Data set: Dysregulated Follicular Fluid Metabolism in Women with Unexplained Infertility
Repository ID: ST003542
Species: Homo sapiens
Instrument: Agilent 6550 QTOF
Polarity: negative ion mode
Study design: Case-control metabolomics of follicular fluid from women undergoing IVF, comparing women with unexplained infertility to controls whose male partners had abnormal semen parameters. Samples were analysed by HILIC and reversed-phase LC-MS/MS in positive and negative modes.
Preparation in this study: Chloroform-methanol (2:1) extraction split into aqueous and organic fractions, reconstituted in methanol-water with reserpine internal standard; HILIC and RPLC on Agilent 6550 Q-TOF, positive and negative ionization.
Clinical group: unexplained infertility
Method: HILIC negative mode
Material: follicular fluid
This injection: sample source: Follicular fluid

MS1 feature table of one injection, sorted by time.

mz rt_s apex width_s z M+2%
265.1432 1037 4.9e4 28 1 5
311.1633 1037 1.8e4 36 1 7
666.0498 1037 7.3e3 15 - -
337.1995 1037 4.8e3 24 1 -
293.1735 1040 1.9e4 36 1 5
325.1786 1040 1.6e4 36 1 9
339.1942 1040 1.3e4 31 1 7
473.2754 1040 1.2e4 21 1 7
297.1475 1040 5.3e3 36 1 -
253.0153 1040 2.9e3 305 - -
489.2695 1040 2.3e3 22 1 -
291.0262 1040 2.0e3 35 - -
402.1313 1040 1.6e3 76 - -
319.0852 1043 2.1e3 43 1 -
321.2046 1043 2.0e3 28 - -
331.1010 1047 3.1e3 43 - -
325.0124 1050 5.9e3 164 - -
403.2991 1053 1.7e3 27 - -
210.9271 1057 2.5e3 21 - -
842.1285 1057 1.7e3 192 - -
208.9302 1059 5.3e3 21 - -
286.9066 1059 3.3e3 21 1 63
214.9097 1059 1.8e3 20 - -
232.9198 1060 1.3e4 20 - -
234.9162 1060 4.4e3 17 - -
154.9440 1060 3.9e3 21 - -
115.9176 1060 2.7e3 17 - -
233.9197 1060 2.3e3 20 - -
172.9542 1061 3.2e3 21 - -
194.9015 1061 3.0e3 49 - -
292.8862 1061 2.7e3 21 - -
773.1410 1064 1.6e3 135 - -
616.0536 1067 2.2e3 207 1 -
327.0187 1067 1.6e3 45 - -
710.0902 1067 1.6e3 167 - -
142.9695 1069 1.8e3 126 - -
708.0797 1070 6.4e3 207 - -
801.1268 1070 2.5e3 186 - -
799.1217 1071 1.4e4 209 - -
827.1134 1072 2.6e3 215 - -
167.8327 1075 2.6e3 147 - -
800.1241 1077 7.0e3 215 - -
171.8273 1077 1.8e3 180 - -
709.0811 1083 3.0e3 167 - -
135.8917 1083 2.3e3 213 - -
140.9727 1083 2.2e3 126 - -
134.8914 1091 1.7e4 217 - -
116.9256 1091 8.1e3 199 - -
136.8885 1092 6.0e3 215 - -
169.8303 1094 3.5e3 160 - -
331.0919 1117 2.7e3 210 - -
238.0463 1122 2.1e3 200 - -
326.0246 1125 7.8e3 176 - -
282.0356 1127 5.2e3 203 - -
327.0206 1142 1.7e3 123 - -
251.0323 1157 1.7e3 203 - -
254.0408 1160 3.8e3 200 - -
190.0105 1160 2.1e3 217 - -
162.0159 1163 3.1e3 220 - -
366.2437 1166 2.9e3 258 - -
365.2406 1180 1.3e4 265 - -
123.8988 1183 1.8e3 164 - -
275.0483 1187 1.7e3 322 - -
367.2377 1193 5.0e3 258 - -
709.0747 1193 1.9e3 36 - -
396.2720 1197 2.7e3 249 - -
393.2717 1207 2.7e4 261 - -
327.1912 1212 1.7e3 66 - -
709.0807 1224 1.6e3 53 - -
388.9801 1235 3.3e3 39 - -
432.9867 1235 1.8e3 41 - -
390.9779 1235 1.7e3 35 - -
368.9749 1237 2.4e3 28 - -
464.9902 1237 2.1e3 39 - -
502.9879 1237 1.9e3 55 - -
470.9847 1237 1.9e3 39 - -
372.9877 1237 1.7e3 39 - -
350.9825 1242 4.0e3 27 - -
370.9889 1242 2.8e3 37 - -
318.9776 1242 2.2e3 24 - -
438.9801 1242 1.7e3 41 - -
482.9841 1242 1.6e3 40 - -
452.9897 1245 1.9e3 42 - -
316.9823 1245 1.8e3 31 - -
382.9896 1245 1.7e3 38 - -
400.9817 1245 1.7e3 38 - -
348.9877 1245 1.6e3 30 - -
268.9812 1246 2.7e3 27 - -
332.9919 1246 2.4e3 29 - -
338.9841 1246 2.3e3 35 - -
484.9933 1246 1.7e3 41 - -
420.9874 1246 1.6e3 44 - -
414.9917 1246 1.6e3 46 - -
300.9869 1248 1.9e3 27 - -
288.9870 1252 2.1e3 30 - -
325.0103 1252 2.1e3 73 - -
256.9806 1255 2.1e3 25 - -
250.9900 1255 1.7e3 18 - -
666.0458 1256 2.7e3 24 - -
105.9576 1256 2.1e3 20 - -
667.0344 1256 1.7e3 12 - -
148.9492 1257 3.0e3 18 - -
238.9900 1257 2.7e3 21 - -
206.9859 1257 1.8e3 16 - -
149.9911 1260 1.3e4 15 - -
100.9434 1264 2.8e4 12 - -
235.0965 1264 1.7e3 23 - -
221.0810 1266 1.8e3 18 - -
331.0887 1267 1.9e3 11 - -
348.8627 1267 1.7e3 42 - -
698.9016 1268 3.3e3 17 - -
648.9059 1268 2.4e3 15 - -
248.9690 1274 3.5e6 16 1 -
471.9344 1274 6.6e3 13 - -
560.8669 1274 2.9e3 13 - -
532.9182 1275 2.5e3 21 - -
241.0447 1276 2.9e3 22 - -
346.8651 1280 2.3e3 37 - -
479.3491 1282 3.1e3 31 - -
493.3644 1282 2.0e3 32 - -
529.2977 1286 2.9e3 16 - -
513.3035 1286 2.7e3 14 - -
573.3242 1286 2.1e3 13 - -
557.3278 1286 1.7e3 13 - -
135.9676 1288 1.2e4 14 - -
421.2201 1288 1.0e4 15 1 -
485.2718 1288 5.4e3 15 - -
469.2774 1288 4.7e3 15 - -
180.9861 1288 3.5e3 21 - -
230.9831 1288 2.6e3 29 - -
196.9813 1288 2.5e3 19 - -
192.9855 1288 2.1e3 33 - -
330.9815 1288 1.6e3 16 - -
337.2001 1292 3.0e4 16 1 -
381.2261 1292 1.8e4 16 1 6
251.0153 1292 1.3e4 16 1 -
441.2463 1292 1.1e4 19 1 -
321.2052 1292 1.0e4 15 1 -
425.2512 1292 8.3e3 19 1 -
130.9899 1292 3.0e3 30 - -
280.9815 1292 2.9e3 26 - -
293.1747 1296 1.5e5 16 1 4
309.1694 1296 8.5e4 15 1 -
353.1954 1296 4.9e4 19 1 6
397.2206 1296 2.3e4 15 1 8
351.1324 1296 2.5e3 16 - -
262.9742 1296 1.7e3 15 - -
265.1441 1297 4.8e5 17 1 4
339.1952 1297 1.7e5 34 - -
341.1937 1297 8.8e3 37 - -
323.1010 1297 6.2e3 18 - -
489.2704 1297 3.3e3 25 - -
279.1577 1297 2.2e3 16 - -
371.1002 1298 2.2e3 240 - -
170.9845 1301 2.4e3 24 - -
118.9897 1301 1.7e3 13 - -
325.1799 1304 2.4e5 34 1 5
465.2982 1304 1.8e4 38 1 11
385.1329 1304 2.6e3 63 - -
575.4278 1304 2.1e3 26 - -
383.1372 1305 6.7e3 56 - -
399.1113 1305 2.5e3 40 - -
279.1221 1305 2.5e3 24 - -
161.0069 1305 2.2e3 18 - -
371.1133 1309 3.3e3 8 1 -
387.0940 1309 1.7e3 67 - -
311.1645 1310 2.7e5 34 1 4
369.1215 1310 8.3e3 53 - -
385.0970 1310 2.9e3 40 - -
152.9848 1312 3.1e3 17 - -
617.4564 1312 1.9e3 35 - -
297.1485 1316 8.4e4 33 1 5
112.9828 1319 1.8e4 25 - -
473.2760 1319 1.6e4 18 1 -
355.1061 1319 2.9e3 43 - -
616.4534 1322 4.6e3 32 - -
323.1622 1322 2.7e3 49 - -
663.4237 1322 2.0e3 20 - -
281.1369 1322 1.7e3 40 - -
126.9021 1326 2.5e5 15 - -
604.4543 1326 4.0e4 26 1 10
340.1981 1326 3.2e4 26 - -
590.4386 1326 1.2e4 30 1 10
397.1530 1326 6.1e3 25 1 45
307.1533 1326 2.6e3 25 - -
413.1271 1326 2.2e3 62 - -
691.4547 1326 1.8e3 22 - -
196.8383 1326 1.8e3 13 - -
342.1947 1328 1.9e3 26 - -
618.4692 1331 1.5e4 25 1 12
371.1110 1331 2.8e3 28 1 -
384.1389 1331 1.9e3 22 - -
212.0018 1332 2.3e3 19 - -
146.9843 1336 1.9e3 36 - -
213.9597 1338 2.2e3 13 - -
110.9729 1350 6.7e3 21 - -
275.1639 1351 2.5e3 61 - -
171.0072 1355 2.1e3 19 - -
199.0030 1364 4.8e3 30 - -
